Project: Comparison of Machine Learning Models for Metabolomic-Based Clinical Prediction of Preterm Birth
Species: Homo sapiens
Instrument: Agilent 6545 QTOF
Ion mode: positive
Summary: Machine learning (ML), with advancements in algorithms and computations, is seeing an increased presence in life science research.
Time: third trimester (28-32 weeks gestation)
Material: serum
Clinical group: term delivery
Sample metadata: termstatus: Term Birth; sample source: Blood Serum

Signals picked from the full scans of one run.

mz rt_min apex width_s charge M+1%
156.009 2.27 7.1e2 5 - -
228.968 2.28 8.6e2 29 - -
216.196 2.28 7.1e2 8 - -
247.128 2.29 7.2e2 6 - -
203.089 2.31 4.8e2 7 - -
237.112 2.33 7.2e2 5 - -
149.021 2.34 7.0e2 6 - -
156.063 2.34 9.0e2 5 - -
155.068 2.36 6.1e2 7 - -
142.939 2.37 6.9e2 31 - -
164.920 2.39 8.8e2 45 - -
164.032 2.39 1.3e3 6 - -
229.104 2.41 7.6e2 14 - -
130.086 2.41 2.7e3 10 - -
195.082 2.43 3.0e3 18 - -
111.092 2.43 1.6e3 4 - -
136.076 2.43 1.3e3 6 - -
202.144 2.44 9.3e2 6 - -
192.065 2.44 8.1e2 6 - -
239.138 2.44 5.2e2 9 - -
209.092 2.45 3.5e3 6 1 15
163.034 2.45 1.8e3 5 - -
227.186 2.46 1.8e3 8 - -
152.068 2.46 1.6e3 7 - -
275.109 2.46 8.4e2 10 - -
224.089 2.46 8.1e2 6 - -
158.087 2.46 5.3e2 6 - -
234.133 2.46 2.8e3 8 - -
141.052 2.46 5.7e2 5 - -
168.063 2.47 1.7e3 6 - -
215.052 2.47 1.2e3 11 - -
182.079 2.47 5.3e2 17 - -
139.034 2.48 5.5e2 5 - -
94.065 2.48 5.2e2 5 - -
943.987 2.49 6.4e2 8 - -
169.047 2.50 3.0e3 6 - -
282.119 2.50 9.2e2 6 - -
172.096 2.50 9.9e2 10 - -
283.164 2.51 8.9e2 13 - -
226.104 2.51 5.1e2 9 - -
243.083 2.52 2.1e3 10 - -
118.065 2.52 5.0e2 7 - -
93.070 2.52 1.0e3 6 - -
225.123 2.53 1.2e3 7 - -
471.230 2.53 9.2e2 5 - -
328.138 2.53 7.0e2 21 - -
119.073 2.53 6.9e2 6 - -
296.080 2.53 5.8e2 6 - -
149.059 2.54 3.4e3 6 1 14
188.068 2.54 3.0e3 5 1 18
91.055 2.54 1.6e3 6 - -
210.050 2.54 1.8e3 6 - -
250.038 2.54 6.3e2 5 - -
77.039 2.55 1.6e3 6 - -
105.070 2.55 9.2e2 6 - -
273.094 2.55 7.2e2 10 - -
167.068 2.55 6.9e2 12 - -
191.079 2.55 6.4e2 7 - -
185.078 2.55 2.6e3 12 - -
306.149 2.55 1.4e3 15 - -
102.046 2.55 7.2e2 6 - -
175.107 2.56 1.2e3 7 - -
98.060 2.57 6.7e2 6 - -
87.081 2.59 1.8e3 6 - -
281.090 2.59 4.8e2 5 - -
118.047 2.60 2.1e3 6 - -
221.090 2.60 7.3e2 7 - -
265.154 2.60 7.3e2 5 - -
124.064 2.60 7.3e2 4 - -
206.033 2.60 4.9e2 5 - -
229.067 2.61 1.1e3 12 - -
92.536 2.61 2.1e3 6 - -
222.127 2.61 1.3e3 7 - -
69.515 2.62 5.2e2 6 - -
187.057 2.64 8.2e2 7 - -
155.068 2.64 5.0e2 7 - -
184.028 2.64 1.3e3 5 - -
203.053 2.65 3.5e3 7 1 8
221.126 2.65 2.0e3 5 - -
90.029 2.65 1.2e3 6 - -
224.089 2.65 1.0e3 8 - -
173.080 2.66 9.4e2 9 - -
253.151 2.66 5.6e2 6 - -
159.065 2.66 5.1e2 8 - -
158.118 2.67 2.1e3 5 - -
156.089 2.67 6.2e2 8 - -
216.054 2.67 5.9e2 8 - -
211.058 2.68 8.0e2 11 - -
114.092 2.69 2.1e3 7 - -
285.178 2.70 3.1e3 6 1 16
204.123 2.70 9.2e2 6 - -
261.059 2.70 5.5e2 7 - -
125.071 2.71 2.2e3 6 - -
106.042 2.71 6.0e2 6 - -
169.084 2.72 7.1e2 10 - -
180.102 2.72 5.3e2 4 - -
190.143 2.73 1.3e3 4 - -
193.047 2.73 6.8e2 8 - -
152.069 2.73 6.0e2 7 - -
193.066 2.74 6.6e2 8 - -
170.081 2.75 5.4e2 6 - -
170.117 2.75 4.8e2 4 - -
186.074 2.76 1.2e3 5 - -
187.094 2.76 1.1e3 6 - -
326.243 2.76 8.0e2 6 - -
139.076 2.76 1.2e3 5 - -
125.060 2.77 7.0e2 5 - -
239.175 2.77 6.2e2 6 - -
217.104 2.77 7.7e2 6 - -
146.041 2.77 4.9e2 4 - -
205.045 2.78 1.9e3 5 - -
120.531 2.78 6.7e2 5 - -
195.063 2.79 8.1e2 4 - -
224.127 2.80 5.5e2 10 - -
164.069 2.81 1.3e3 8 - -
122.964 2.81 9.9e2 58 - -
240.084 2.81 8.0e2 6 - -
334.172 2.82 1.2e3 5 - -
239.089 2.82 6.5e2 7 - -
202.144 2.82 2.7e3 5 - -
185.078 2.82 2.2e3 7 - -
185.042 2.82 1.2e3 5 - -
205.094 2.82 8.4e2 6 - -
263.080 2.82 5.9e2 4 - -
321.141 2.83 3.4e3 5 1 13
299.159 2.83 1.3e3 6 - -
307.162 2.83 1.2e3 5 - -
216.122 2.83 1.0e3 4 - -
130.065 2.85 5.8e2 10 - -
147.052 2.85 1.4e3 6 - -
320.157 2.85 1.1e3 5 - -
90.008 2.85 6.1e2 36 - -
91.505 2.85 4.8e2 28 - -
224.089 2.86 1.4e3 6 - -
221.089 2.86 6.8e2 6 - -
207.088 2.87 2.1e3 4 - -
233.033 2.87 4.8e2 4 - -
229.069 2.88 3.6e3 5 1 12
215.089 2.88 1.3e3 5 - -
217.087 2.88 9.6e2 4 - -
186.956 2.88 6.2e2 105 - -
131.070 2.88 5.8e2 5 - -
167.068 2.88 2.8e3 4 - -
123.092 2.88 7.7e2 28 - -
212.128 2.89 8.0e2 5 - -
319.138 2.89 1.2e3 5 - -
152.107 2.89 5.1e2 5 - -
244.154 2.90 2.2e3 4 - -
302.147 2.90 1.1e3 5 - -
229.104 2.91 3.5e3 18 1 11
211.058 2.92 5.8e2 5 - -
247.105 2.92 5.3e2 9 - -
172.133 2.93 7.4e2 4 - -
164.068 2.94 2.3e3 4 - -
194.078 2.94 9.7e2 5 - -
305.065 2.94 8.1e2 6 - -
155.068 2.94 7.6e2 9 - -
209.078 2.94 1.3e3 4 - -
126.091 2.94 6.0e2 5 - -
133.052 2.94 5.9e2 4 - -
87.028 2.95 6.0e2 5 - -
219.054 2.96 2.1e3 4 - -
117.039 2.96 1.9e3 4 - -
279.074 2.96 1.8e3 4 - -
264.613 2.96 7.8e2 3 - -
107.542 2.96 7.5e2 4 - -
230.175 2.96 5.4e2 4 - -
158.154 2.97 4.8e2 6 - -
125.107 2.97 3.0e3 4 - -
181.047 2.97 1.7e3 5 - -
145.035 2.97 7.4e2 145 - -
116.070 2.98 2.2e3 5 - -
158.003 2.98 1.5e3 102 - -
108.081 2.98 7.5e2 5 - -
379.710 2.98 2.0e3 3 2 33
273.094 2.98 1.7e3 4 - -
188.032 2.98 5.2e2 4 - -
180.063 2.99 1.0e3 10 - -
176.069 2.99 7.4e2 4 - -
220.116 2.99 5.6e2 4 - -
228.120 2.99 1.5e3 4 - -
242.100 2.99 9.0e2 5 - -
106.004 2.99 4.9e2 111 - -
231.084 3.00 2.1e3 4 - -
147.031 3.00 1.5e3 100 - -
178.122 3.00 7.2e2 28 - -
395.177 3.00 6.6e2 4 - -
245.099 3.01 3.1e3 4 1 9
437.311 3.01 1.5e3 4 1 26
337.172 3.01 5.2e2 10 - -
84.959 3.01 2.3e3 179 - -
305.119 3.01 5.7e2 4 - -
223.106 3.01 5.3e2 4 - -
121.521 3.02 7.5e2 4 - -
207.024 3.02 5.3e2 4 - -
289.125 3.03 1.2e3 4 - -
111.044 3.03 6.6e2 5 - -
167.013 3.03 5.0e2 78 - -
249.159 3.03 4.9e2 7 - -
226.104 3.03 2.2e3 5 - -
